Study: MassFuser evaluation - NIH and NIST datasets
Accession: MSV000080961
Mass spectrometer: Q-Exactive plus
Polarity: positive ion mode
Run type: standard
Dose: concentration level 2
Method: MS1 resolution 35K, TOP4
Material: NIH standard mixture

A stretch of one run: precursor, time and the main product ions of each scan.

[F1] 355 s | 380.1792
63.919:23 106.098:25 147.000:25 160.053:32 175.039:43 191.034:119 200.985:27 205.050:168 206.057:188 207.061:31 219.065:99 220.069:38 316.949:29 380.179:999

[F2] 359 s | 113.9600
55.935:113 62.024:51 69.070:28 70.066:29 71.029:999 72.937:682 80.035:288 90.001:103 90.948:281 91.001:126 96.081:200 99.006:57 100.024:28 113.964:77

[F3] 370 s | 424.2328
81.976:55 83.879:52 84.066:58 90.977:220 116.151:50 138.132:61 158.964:147 220.935:76 319.901:58 342.697:70 347.182:74 379.176:999 380.180:111 383.893:75

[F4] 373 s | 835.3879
90.048:53 107.143:63 177.052:328 219.063:289 220.072:675 227.196:53 378.673:64 457.221:999 458.221:85 575.897:76 636.901:64 754.118:78

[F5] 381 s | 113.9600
55.935:118 62.024:44 71.029:999 72.081:46 72.937:637 79.054:49 80.035:237 90.001:65 90.948:255 91.001:166 96.081:180 99.006:50 108.958:54 113.963:84

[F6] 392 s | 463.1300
56.965:106 84.960:332 177.044:615 195.054:293 219.065:999 233.985:77 266.036:71 289.698:84 321.029:132 377.092:284 453.539:77

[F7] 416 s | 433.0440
71.901:31 133.087:32 186.946:32 197.080:35 210.860:31 314.012:42 329.035:161 332.020:48 333.057:40 335.050:169 347.044:999 365.055:174 391.153:54 411.014:38

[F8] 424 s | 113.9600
55.935:106 62.024:47 71.029:999 72.937:529 79.054:46 80.035:254 90.001:86 90.948:214 91.001:219 92.000:49 96.081:158 99.006:70 108.958:53 113.964:72

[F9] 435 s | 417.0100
111.080:157 113.038:41 155.070:49 197.081:312 209.036:36 285.812:42 320.045:54 338.982:64 339.990:999 340.997:273 347.856:57 355.014:312 366.976:446 389.055:54

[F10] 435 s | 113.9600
55.935:93 62.024:39 71.029:999 71.930:37 72.937:411 79.055:21 80.035:185 90.001:69 90.948:222 91.001:183 96.081:155 99.006:80 100.006:41 108.958:45

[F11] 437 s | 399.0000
71.086:30 85.101:35 218.159:22 303.297:25 320.044:36 324.966:100 325.002:23 338.985:25 339.990:999 340.995:86 355.013:209 366.977:499 367.981:27 389.056:33

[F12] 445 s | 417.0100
320.044:64 324.967:22 338.981:39 339.990:999 340.997:407 355.014:301 356.017:41 366.977:565 367.982:21

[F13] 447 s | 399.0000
71.086:61 101.060:40 129.055:39 147.065:37 165.056:165 166.059:58 324.967:45 331.817:35 339.990:999 340.996:58 343.234:41 355.016:210 366.976:459 367.981:43

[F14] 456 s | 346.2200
71.086:53 80.948:82 104.934:49 151.039:82 223.060:999 235.191:46 246.072:45 269.137:63 301.095:125 309.073:86 315.076:58 329.093:234 330.099:543 331.103:203

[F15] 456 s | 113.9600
55.935:102 62.024:52 70.066:45 71.029:999 72.937:411 79.055:39 80.035:214 90.001:80 90.948:179 91.001:178 96.081:146 99.006:53 108.958:43 113.964:50

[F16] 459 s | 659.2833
318.280:172 335.052:22 343.115:26 350.075:165 365.054:37 365.100:999 366.105:122 535.845:21

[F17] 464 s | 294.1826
64.978:70 84.960:292 90.977:999 136.008:99 137.060:615 150.068:565 158.964:333 177.055:121 179.071:112 192.995:96 205.085:124 229.957:75 229.994:83 236.984:84

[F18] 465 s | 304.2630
57.071:26 71.086:22 91.055:56 105.070:23 120.081:42 122.081:79 150.092:22 156.175:61 208.884:62 226.893:81 256.264:26 286.253:675 287.256:89 304.261:999

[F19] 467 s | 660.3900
69.009:23 112.097:22 300.268:166 318.279:999 319.282:100 328.093:40 343.119:270 404.445:25

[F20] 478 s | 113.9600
55.935:108 70.065:39 71.029:999 71.930:49 72.937:383 80.035:225 90.001:121 90.948:174 91.001:186 96.081:138 99.006:60 100.006:60 100.024:41 113.964:56

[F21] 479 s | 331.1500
57.933:30 83.050:55 203.034:310 204.038:57 215.071:47 217.050:192 229.088:68 257.080:58 271.097:43 275.091:248 287.091:43 289.106:220 328.244:39 331.154:999

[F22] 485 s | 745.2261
90.123:26 165.054:35 204.837:30 257.942:33 275.062:28 349.105:999 349.145:54 350.109:153 366.952:35 419.112:197

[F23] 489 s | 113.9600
55.935:89 62.024:38 71.029:999 71.930:39 72.081:38 72.937:329 80.035:194 90.001:89 90.948:147 91.001:158 96.081:120 99.006:61 100.006:42 113.964:54

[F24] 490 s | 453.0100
324.043:55 324.081:44 352.077:176 370.088:68 385.011:158 392.992:195 453.012:999

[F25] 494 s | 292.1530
86.988:61 205.050:751 219.065:513 227.938:129 261.112:999 262.115:69

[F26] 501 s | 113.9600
55.935:111 62.024:53 71.029:999 71.930:49 72.937:384 79.054:43 80.035:177 90.001:156 90.948:152 91.001:198 96.081:131 99.006:73 100.006:44 113.964:56

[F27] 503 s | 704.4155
300.268:157 301.271:22 318.279:999 319.282:118

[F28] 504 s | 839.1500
55.055:28 83.049:163 207.099:59 225.016:90 409.126:999 410.127:112 453.010:28

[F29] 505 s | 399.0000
71.086:67 101.060:26 129.055:24 163.039:40 201.164:24 231.028:104 320.045:74 324.966:34 338.983:26 339.990:999 340.993:111 355.014:266 366.977:427 367.983:26

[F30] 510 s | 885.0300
113.022:25 159.963:33 351.159:30 385.009:68 386.011:43 392.988:39 394.983:41 453.011:999 454.014:269 455.009:958 456.012:66 706.287:32
